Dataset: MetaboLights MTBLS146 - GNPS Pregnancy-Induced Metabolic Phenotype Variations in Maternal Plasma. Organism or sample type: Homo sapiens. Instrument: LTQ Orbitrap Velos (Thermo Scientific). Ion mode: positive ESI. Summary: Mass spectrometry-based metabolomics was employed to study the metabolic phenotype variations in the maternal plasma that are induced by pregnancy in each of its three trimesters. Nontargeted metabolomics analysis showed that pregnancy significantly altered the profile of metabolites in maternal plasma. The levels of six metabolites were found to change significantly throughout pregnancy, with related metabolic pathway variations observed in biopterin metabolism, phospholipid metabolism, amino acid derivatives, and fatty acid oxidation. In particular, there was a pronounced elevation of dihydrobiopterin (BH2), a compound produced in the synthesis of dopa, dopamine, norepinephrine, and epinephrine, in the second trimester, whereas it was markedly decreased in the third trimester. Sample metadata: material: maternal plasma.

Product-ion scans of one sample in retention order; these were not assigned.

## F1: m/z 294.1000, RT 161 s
**Tall** 160.0852; 161.0386
**Medium** 132.0933; 133.0917; 247.1255; 248.1367

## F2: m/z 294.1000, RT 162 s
**Tall** 160.0714; 161.0552
**Medium** 132.1105; 133.0826; 247.1501; 248.1385

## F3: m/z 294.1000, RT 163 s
**Tall** 160.0930; 161.0686
**Medium** 132.1081; 133.0953; 247.1562; 248.1306

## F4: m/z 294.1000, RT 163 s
**Tall** 132.0872; 160.0732; 161.0324
**Medium** 133.0851; 247.1045; 248.1022

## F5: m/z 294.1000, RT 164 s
**Tall** 160.0851; 161.0456
**Medium** 132.0710; 133.0608; 247.0935; 248.1328

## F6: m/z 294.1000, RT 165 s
**Tall** 160.0541; 161.0489
**Medium** 132.0757; 133.0934; 247.0880; 248.1296

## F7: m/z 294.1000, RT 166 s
**Tall** 160.1247; 161.1023
**Medium** 132.1324; 133.1411; 247.1835; 248.1829

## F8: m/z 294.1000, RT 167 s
**Tall** 160.0808; 161.0686
**Medium** 132.0744; 133.0946; 247.1371; 248.1560

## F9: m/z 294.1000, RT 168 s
**Tall** 160.0570; 161.0783
**Medium** 132.0876; 133.0703; 247.1088; 248.1328

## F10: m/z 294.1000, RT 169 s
**Tall** 160.0585; 161.0637
**Medium** 132.1075; 133.0872; 247.1378; 248.1516

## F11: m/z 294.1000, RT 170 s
**Tall** 160.0336; 161.0448
**Medium** 132.0888; 133.0655; 247.1131; 248.1091

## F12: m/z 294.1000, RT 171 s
**Tall** 160.0523; 161.0396
**Medium** 132.0695; 133.0784; 247.0939; 248.1249

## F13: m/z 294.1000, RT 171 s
**Tall** 160.0697; 161.0695
**Medium** 132.0767; 133.1280; 247.1509; 248.1697

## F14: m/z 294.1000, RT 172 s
**Tall** 160.0715; 161.0649
**Medium** 132.0773; 133.0866; 247.1261; 248.1778

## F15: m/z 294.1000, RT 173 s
**Tall** 160.0674; 161.0540
**Medium** 132.1041; 133.0629; 247.1492; 248.1084

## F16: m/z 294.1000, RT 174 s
**Tall** 160.0590; 161.0721
**Medium** 132.1297; 133.0972; 247.1411; 248.1569

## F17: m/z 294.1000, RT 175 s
**Tall** 160.0859; 161.0607
**Medium** 132.0827; 133.1045; 247.1201; 248.1466

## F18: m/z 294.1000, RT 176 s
**Tall** 160.0299; 161.0536
**Medium** 132.0977; 133.0746; 247.1413; 248.1514

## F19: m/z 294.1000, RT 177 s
**Tall** 160.0450; 161.0854
**Medium** 132.0880; 133.1063; 247.1508; 248.1251

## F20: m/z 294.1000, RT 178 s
**Tall** 160.0683; 161.0674
**Medium** 132.0779; 133.1154; 247.1442; 248.2425

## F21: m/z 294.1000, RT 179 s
**Tall** 160.0703; 161.0492
**Medium** 132.1054; 133.1000; 247.1050; 248.1163

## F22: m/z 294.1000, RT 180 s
**Tall** 160.0882; 161.0591
**Medium** 132.0968; 133.1108; 247.1248; 248.1719

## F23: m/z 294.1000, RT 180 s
**Tall** 160.1029; 161.0772
**Medium** 132.1079; 133.0968; 247.1043; 248.1523

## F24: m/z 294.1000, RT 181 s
**Tall** 160.0796; 161.0540
**Medium** 132.0909; 133.0880; 247.0992; 248.1048

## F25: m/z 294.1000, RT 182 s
**Tall** 160.1050; 161.0617
**Medium** 132.0876; 133.0716; 247.1263; 248.1436

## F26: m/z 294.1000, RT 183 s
**Tall** 160.0728; 161.0556
**Medium** 132.0646; 133.0697; 247.1087; 248.1484

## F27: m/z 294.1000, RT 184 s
**Tall** 160.0727; 161.0607
**Medium** 132.0870; 133.1121; 247.1569; 248.1140

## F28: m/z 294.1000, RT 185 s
**Tall** 160.1122; 161.0577
**Medium** 132.0965; 133.0847; 247.1335; 248.1559

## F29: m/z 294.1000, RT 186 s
**Tall** 160.0453; 161.0344
**Medium** 132.0660; 133.0785; 247.1234; 248.1315

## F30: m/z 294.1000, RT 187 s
**Tall** 160.0819; 161.0519
**Medium** 132.0816; 133.0891; 247.1122; 248.1394

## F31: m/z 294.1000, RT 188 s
**Tall** 160.0756; 161.0552
**Medium** 132.0757; 133.0869; 247.1313; 248.1638

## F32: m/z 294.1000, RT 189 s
**Tall** 160.0524; 161.0269
**Medium** 132.0898; 133.0858; 247.1182; 248.1405

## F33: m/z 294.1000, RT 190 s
**Tall** 160.0823; 161.0734
**Medium** 132.1023; 133.1058; 247.1330; 248.1428

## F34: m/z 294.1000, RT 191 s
**Tall** 160.0932; 161.0524
**Medium** 132.1131; 133.0895; 247.1181; 248.1517

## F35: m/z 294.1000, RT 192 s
**Tall** 160.0933; 161.0533
**Medium** 132.0704; 133.0876; 247.1371; 248.1285

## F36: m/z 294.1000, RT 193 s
**Tall** 160.0400; 161.0528
**Medium** 132.0868; 133.0961; 247.1428; 248.1467

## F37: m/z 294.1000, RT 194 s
**Tall** 160.0749; 161.0341
**Medium** 132.0569; 133.0952; 247.0763; 248.1128

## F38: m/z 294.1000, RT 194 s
**Tall** 160.0629; 161.0619
**Medium** 132.0995; 133.1095; 247.1633; 248.1290

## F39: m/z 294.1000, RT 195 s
**Tall** 160.0807; 161.0460
**Medium** 132.0585; 133.0840; 247.1314; 248.1523

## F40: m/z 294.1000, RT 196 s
**Tall** 160.0864; 161.0794
**Medium** 132.1074; 133.1214; 247.1200; 248.1620

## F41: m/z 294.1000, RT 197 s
**Tall** 160.0672; 161.0535
**Medium** 132.0688; 133.0802; 247.1315; 248.1077

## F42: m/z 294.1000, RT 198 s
**Tall** 160.0495; 161.0656
**Medium** 132.1133; 133.0973; 247.1340; 248.1340

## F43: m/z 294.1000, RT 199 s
**Tall** 160.0544; 161.0461
**Medium** 132.0835; 133.0728; 247.1422; 248.1209

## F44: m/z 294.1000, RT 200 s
**Tall** 160.0965; 161.0487
**Medium** 132.1145; 133.0750; 247.1139; 248.1382

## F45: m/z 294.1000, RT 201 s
**Tall** 160.0658; 161.0515
**Medium** 132.0654; 133.0844; 247.1147; 248.1494

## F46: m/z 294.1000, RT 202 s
**Tall** 160.0472; 161.0340
**Medium** 132.0722; 133.0677; 247.1304; 248.1272

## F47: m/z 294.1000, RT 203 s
**Tall** 160.0370; 161.0601
**Medium** 132.0821; 133.0984; 247.1419; 248.1399

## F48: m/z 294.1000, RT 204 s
**Tall** 160.0878; 161.0771
**Medium** 132.1194; 133.1154; 247.1617; 248.1212

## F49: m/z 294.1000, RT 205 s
**Tall** 160.0702; 161.0551
**Medium** 132.0594; 133.0574; 247.1042; 248.1135

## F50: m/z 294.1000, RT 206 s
**Tall** 160.0417; 161.0711
**Medium** 132.0798; 133.0548; 247.0905; 248.1079

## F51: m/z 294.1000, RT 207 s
**Tall** 160.0697; 161.0858
**Medium** 132.1016; 133.0961; 247.1237; 248.1652
